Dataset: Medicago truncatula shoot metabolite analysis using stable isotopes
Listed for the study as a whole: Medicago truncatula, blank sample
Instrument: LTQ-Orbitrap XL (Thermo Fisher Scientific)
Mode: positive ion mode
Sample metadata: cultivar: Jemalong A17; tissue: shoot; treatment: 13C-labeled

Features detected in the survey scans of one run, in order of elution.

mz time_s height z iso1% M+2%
152.101 385 1.5e5 - - -
539.206 386 6.3e5 - - -
313.129 386 3.5e5 - - -
717.267 386 3.5e5 - - -
716.264 386 3.4e5 - - -
225.130 386 1.8e5 - - -
182.076 386 1.5e5 - - -
896.332 386 1.3e5 - - -
182.131 386 1.3e5 - - -
538.202 388 5.6e5 - - -
355.124 388 5.0e5 - - -
540.209 388 4.6e5 1 45 -
537.199 388 4.3e5 - - -
314.133 388 3.7e5 - - -
536.195 388 3.3e5 - - -
182.072 388 3.2e5 - - -
181.070 388 3.2e5 - - -
718.271 388 3.0e5 - - -
719.274 388 2.7e5 1 74 23
535.192 388 2.4e5 - - -
715.261 388 2.3e5 - - -
226.133 388 2.1e5 - - -
714.257 388 1.7e5 - - -
180.076 388 1.7e5 - - -
354.120 388 1.6e5 - - -
180.067 388 1.5e5 - - -
180.066 388 1.5e5 - - -
534.189 388 1.4e5 - - -
1074.394 388 1.3e5 1 82 97
897.336 388 1.3e5 1 68 -
895.329 388 1.3e5 - - -
315.136 389 6.3e5 - - -
202.083 389 4.1e5 - - -
314.196 389 3.3e5 - - -
216.021 389 2.3e5 - - -
313.192 389 2.2e5 - - -
379.112 389 2.0e5 - - -
315.199 389 1.9e5 - - -
312.189 389 1.8e5 - - -
207.099 389 1.3e5 - - -
317.143 391 6.5e5 - - -
202.054 391 6.3e5 - - -
217.025 391 6.2e5 - - -
382.122 391 4.0e5 - - -
381.119 391 3.7e5 - - -
215.018 391 3.2e5 - - -
383.126 391 2.5e5 - - -
380.116 391 2.2e5 - - -
312.126 391 1.9e5 - - -
199.044 391 1.8e5 - - -
221.030 391 1.3e5 - - -
118.086 392 6.5e5 - - -
121.072 392 4.1e5 - - -
201.051 392 2.8e5 - - -
182.048 392 1.5e5 - - -
195.116 394 3.7e5 - - -
198.126 394 2.8e5 - - -
196.120 395 4.4e5 - - -
119.090 395 3.9e5 - - -
197.123 395 3.7e5 - - -
194.113 395 2.3e5 - - -
193.110 395 1.7e5 - - -
173.112 395 1.4e5 - - -
438.133 397 1.4e5 - - -
175.030 398 1.6e5 - - -
210.174 400 3.8e5 - - -
209.171 400 3.1e5 - - -
203.150 400 2.9e5 - - -
211.177 400 2.3e5 - - -
204.154 400 2.0e5 - - -
248.117 400 1.9e5 - - -
121.087 400 1.6e5 - - -
208.167 400 1.6e5 - - -
205.157 400 1.5e5 - - -
119.056 401 6.2e5 - - -
118.052 401 3.6e5 - - -
159.051 401 2.5e5 - - -
324.119 401 2.2e5 - - -
160.055 401 2.1e5 - - -
117.049 401 1.2e5 - - -
103.050 403 1.7e5 - - -
235.181 403 1.2e5 - - -
390.110 404 6.9e5 - - -
531.219 404 5.0e5 - - -
374.136 404 4.6e5 - - -
530.216 404 2.8e5 - - -
389.107 404 2.6e5 - - -
348.145 404 2.4e5 - - -
294.141 404 1.6e5 - - -
349.149 404 1.4e5 - - -
293.137 404 1.3e5 - - -
330.135 404 1.2e5 - - -
487.218 406 7.0e5 - - -
491.232 406 6.5e5 - - -
400.222 406 5.4e5 - - -
473.238 406 4.7e5 - - -
472.235 406 4.0e5 - - -
486.215 406 3.9e5 - - -
474.242 406 3.7e5 1 40 -
117.074 406 3.2e5 - - -
367.174 406 3.2e5 - - -
744.268 406 2.9e5 - - -
471.232 406 2.8e5 - - -
745.271 406 2.6e5 1 62 31
470.228 406 2.4e5 - - -
540.245 406 2.2e5 1 50 -
885.377 406 2.1e5 - - -
886.380 406 2.0e5 1 85 42
485.212 406 2.0e5 - - -
167.121 406 1.9e5 - - -
743.264 406 1.9e5 - - -
841.376 406 1.9e5 - - -
884.373 406 1.8e5 - - -
469.225 406 1.7e5 - - -
529.213 406 1.6e5 - - -
259.103 406 1.3e5 - - -
398.216 408 6.4e5 - - -
1075.489 408 5.9e5 1 97 91
334.144 408 5.5e5 - - -
352.154 408 5.0e5 - - -
721.332 408 4.8e5 - - -
1074.486 408 4.4e5 - - -
728.294 408 4.1e5 - - -
729.297 408 4.0e5 1 72 26
397.212 408 3.7e5 - - -
727.290 408 3.7e5 - - -
706.312 408 3.6e5 - - -
707.315 408 3.4e5 1 65 28
705.308 408 3.2e5 - - -
720.328 408 2.8e5 - - -
1073.482 408 2.7e5 - - -
539.242 408 2.5e5 - - -
726.287 408 2.5e5 - - -
333.140 408 2.4e5 - - -
351.151 408 2.3e5 - - -
169.081 408 2.2e5 - - -
151.070 408 2.2e5 - - -
538.238 408 2.2e5 - - -
162.076 408 2.1e5 - - -
704.305 408 2.1e5 - - -
1072.479 408 1.9e5 - - -
842.379 408 1.9e5 1 85 42
168.077 408 1.8e5 - - -
725.284 408 1.6e5 - - -
300.129 408 1.6e5 - - -
299.126 408 1.6e5 - - -
521.231 408 1.5e5 - - -
133.059 408 1.5e5 - - -
150.067 408 1.5e5 - - -
1080.445 408 1.5e5 1 101 92
840.372 408 1.5e5 - - -
168.097 408 1.4e5 - - -
301.133 408 1.4e5 - - -
372.633 408 1.4e5 - - -
167.093 408 1.4e5 - - -
549.210 408 1.3e5 2 63 -
742.261 408 1.3e5 - - -
520.228 408 1.3e5 - - -
522.235 408 1.3e5 1 41 -
366.171 408 1.2e5 - - -
1071.476 408 1.2e5 - - -
537.235 408 1.2e5 - - -
514.246 409 2.4e5 - - -
373.133 409 2.0e5 2 38 -
515.250 409 1.9e5 - - -
513.243 409 1.7e5 - - -
396.209 409 1.5e5 - - -
167.112 409 1.3e5 - - -
137.091 411 5.9e5 - - -
136.088 411 2.3e5 - - -
134.081 411 2.1e5 - - -
664.329 411 2.1e5 - - -
309.169 413 6.4e5 - - -
293.145 413 6.1e5 - - -
333.108 413 5.2e5 - - -
332.105 413 5.1e5 - - -
317.134 413 4.2e5 - - -
308.165 413 4.0e5 - - -
331.101 413 3.6e5 - - -
139.058 413 3.4e5 - - -
292.142 413 3.3e5 - - -
430.216 413 3.2e5 - - -
429.213 413 3.1e5 - - -
428.209 413 2.6e5 - - -
431.219 413 2.6e5 - - -
230.124 413 2.6e5 - - -
229.121 413 2.5e5 - - -
339.207 413 2.3e5 - - -
340.210 413 2.3e5 - - -
330.098 413 2.1e5 - - -
314.124 413 2.0e5 - - -
228.118 413 2.0e5 - - -
663.326 413 1.9e5 - - -
109.068 413 1.8e5 - - -
436.343 413 1.8e5 - - -
665.333 413 1.7e5 - - -
427.206 413 1.7e5 - - -
338.203 413 1.6e5 - - -
307.162 413 1.6e5 - - -
126.075 413 1.6e5 - - -
275.136 413 1.6e5 - - -
276.139 413 1.6e5 - - -
291.139 413 1.5e5 - - -
125.072 413 1.5e5 - - -
662.323 413 1.5e5 - - -
668.281 413 1.4e5 - - -
669.285 413 1.4e5 - - -
329.095 413 1.3e5 - - -
667.278 413 1.2e5 - - -
316.131 415 4.2e5 - - -
315.127 415 3.0e5 - - -
143.082 415 2.0e5 - - -
205.119 415 1.7e5 - - -
207.125 415 1.5e5 - - -
325.163 418 3.7e5 - - -
324.159 418 3.5e5 - - -
158.093 418 3.0e5 - - -
323.156 418 2.9e5 - - -
341.186 418 2.8e5 - - -
342.189 418 2.5e5 - - -
157.089 418 2.4e5 - - -
347.145 418 2.2e5 - - -
326.166 418 2.0e5 - - -
346.141 418 1.8e5 - - -
156.086 418 1.7e5 - - -
343.193 418 1.7e5 - - -
340.183 418 1.6e5 - - -
363.119 418 1.6e5 - - -
362.115 418 1.5e5 - - -
322.153 418 1.5e5 - - -
321.149 418 1.3e5 - - -
361.112 418 1.3e5 - - -
345.138 418 1.2e5 - - -
281.123 420 6.7e5 - - -
275.103 420 5.7e5 - - -
283.130 420 4.0e5 - - -
280.120 420 3.6e5 - - -
177.014 420 2.6e5 - - -
176.011 420 2.0e5 - - -
111.064 420 1.6e5 - - -
110.060 420 1.5e5 - - -
161.040 422 2.4e5 - - -
160.037 422 1.6e5 - - -
248.117 422 1.5e5 - - -
230.097 423 2.1e5 - - -
340.081 423 1.7e5 - - -
125.986 423 1.4e5 - - -
267.030 423 1.4e5 - - -
135.103 426 4.6e5 - - -
268.034 426 3.2e5 - - -
229.094 426 1.9e5 - - -
247.104 427 6.3e5 - - -
253.063 427 4.5e5 - - -
136.107 427 4.2e5 - - -
252.060 427 3.9e5 - - -
251.056 427 1.7e5 - - -
101.060 427 1.3e5 - - -
314.076 427 1.3e5 - - -
149.119 429 5.6e5 - - -
151.125 429 5.2e5 - - -
269.037 429 4.0e5 - - -
249.111 429 3.9e5 - - -
213.070 429 3.4e5 - - -
246.101 429 2.7e5 - - -
227.069 429 2.2e5 - - -
214.074 429 2.2e5 - - -
254.066 429 2.1e5 - - -
212.067 429 2.0e5 - - -
231.083 429 1.9e5 - - -
270.040 429 1.9e5 - - -
230.079 429 1.9e5 - - -
269.134 429 1.8e5 - - -
243.055 429 1.6e5 - - -
243.128 429 1.3e5 - - -
235.132 430 6.3e5 - - -
240.087 430 6.0e5 - - -
179.121 430 4.7e5 - - -
233.125 430 4.4e5 - - -
340.174 430 4.2e5 - - -
238.080 430 3.9e5 - - -
255.058 430 3.9e5 - - -
197.084 430 3.7e5 - - -
193.072 430 3.6e5 - - -
264.118 430 3.5e5 - - -
256.061 430 3.4e5 - - -
237.077 430 2.6e5 - - -
245.062 430 2.5e5 - - -
178.118 430 2.4e5 - - -
244.058 430 2.3e5 - - -
254.054 430 2.2e5 - - -
233.064 430 1.9e5 - - -
336.160 430 1.9e5 - - -
194.074 430 1.8e5 - - -
330.140 430 1.4e5 - - -
151.079 430 1.3e5 - - -
210.126 430 1.2e5 - - -
262.160 430 1.2e5 - - -
141.095 432 7.1e5 - - -
309.168 432 6.9e5 - - -
324.188 432 6.4e5 - - -
307.161 432 5.2e5 - - -
339.170 432 4.9e5 - - -
246.137 432 4.8e5 - - -
212.114 432 4.7e5 - - -
299.237 432 3.9e5 - - -
310.171 432 3.8e5 - - -
341.177 432 3.7e5 - - -
229.111 432 3.7e5 - - -
298.234 432 3.6e5 - - -
191.067 432 3.3e5 - - -
323.184 432 3.2e5 - - -
306.158 432 3.1e5 - - -
297.231 432 3.0e5 - - -
350.176 432 2.9e5 - - -
211.110 432 2.6e5 - - -
152.082 432 2.6e5 - - -
105.073 432 2.5e5 - - -
153.086 432 2.4e5 - - -
349.172 432 2.3e5 - - -
338.167 432 2.3e5 - - -
319.171 432 2.3e5 - - -
331.150 432 2.1e5 - - -
253.099 432 2.1e5 - - -
346.120 432 2.0e5 - - -
245.134 432 2.0e5 - - -
322.181 432 2.0e5 - - -
196.081 432 2.0e5 - - -
228.108 432 1.9e5 - - -
318.167 432 1.9e5 - - -
347.124 432 1.7e5 - - -
137.081 432 1.7e5 - - -
269.073 432 1.7e5 - - -
276.175 432 1.6e5 - - -
192.070 432 1.5e5 - - -
139.088 432 1.4e5 - - -
268.070 432 1.4e5 - - -
235.093 432 1.4e5 - - -
291.149 432 1.3e5 - - -
353.222 432 1.3e5 - - -
337.164 432 1.3e5 - - -
316.161 432 1.3e5 - - -
142.098 433 6.5e5 - - -
218.133 433 6.4e5 - - -
168.077 433 6.3e5 - - -
261.099 433 6.0e5 - - -
217.130 433 5.3e5 - - -
193.073 433 4.8e5 - - -
351.161 433 4.8e5 - - -
197.067 433 4.5e5 - - -
155.094 433 4.3e5 - - -
352.165 433 4.3e5 - - -
350.158 433 4.2e5 - - -
226.085 433 4.0e5 - - -
201.107 433 4.0e5 - - -
265.112 433 3.9e5 - - -
156.077 433 3.8e5 - - -
356.098 433 3.6e5 - - -
290.207 433 3.6e5 - - -
327.198 433 3.5e5 - - -
150.067 433 3.4e5 - - -
155.074 433 3.4e5 - - -
200.103 433 3.4e5 - - -
260.095 433 3.3e5 - - -
349.155 433 3.2e5 - - -
150.078 433 3.2e5 - - -
167.074 433 3.1e5 - - -
225.082 433 3.1e5 - - -
140.091 433 3.1e5 - - -
156.098 433 3.0e5 - - -
198.071 433 3.0e5 - - -
266.115 433 2.8e5 - - -
154.091 433 2.8e5 - - -
330.146 433 2.8e5 - - -
223.089 433 2.7e5 - - -
228.171 433 2.6e5 - - -
102.092 433 2.6e5 - - -
216.127 433 2.5e5 - - -
106.077 433 2.4e5 - - -
222.085 433 2.3e5 - - -
167.093 433 2.2e5 - - -
137.063 433 2.1e5 - - -
196.064 433 2.1e5 - - -
181.092 433 2.0e5 - - -
138.067 433 1.9e5 - - -
252.096 433 1.8e5 - - -
662.215 433 1.8e5 - - -
124.087 433 1.7e5 - - -
300.161 433 1.7e5 - - -
180.088 433 1.7e5 - - -
329.143 433 1.7e5 - - -
210.107 433 1.6e5 - - -
154.070 433 1.6e5 - - -
123.084 433 1.5e5 - - -
145.099 433 1.5e5 - - -
348.151 433 1.5e5 - - -
346.145 433 1.5e5 - - -
317.164 433 1.4e5 - - -
366.153 433 1.4e5 - - -
279.157 433 1.4e5 - - -
257.099 433 1.4e5 - - -
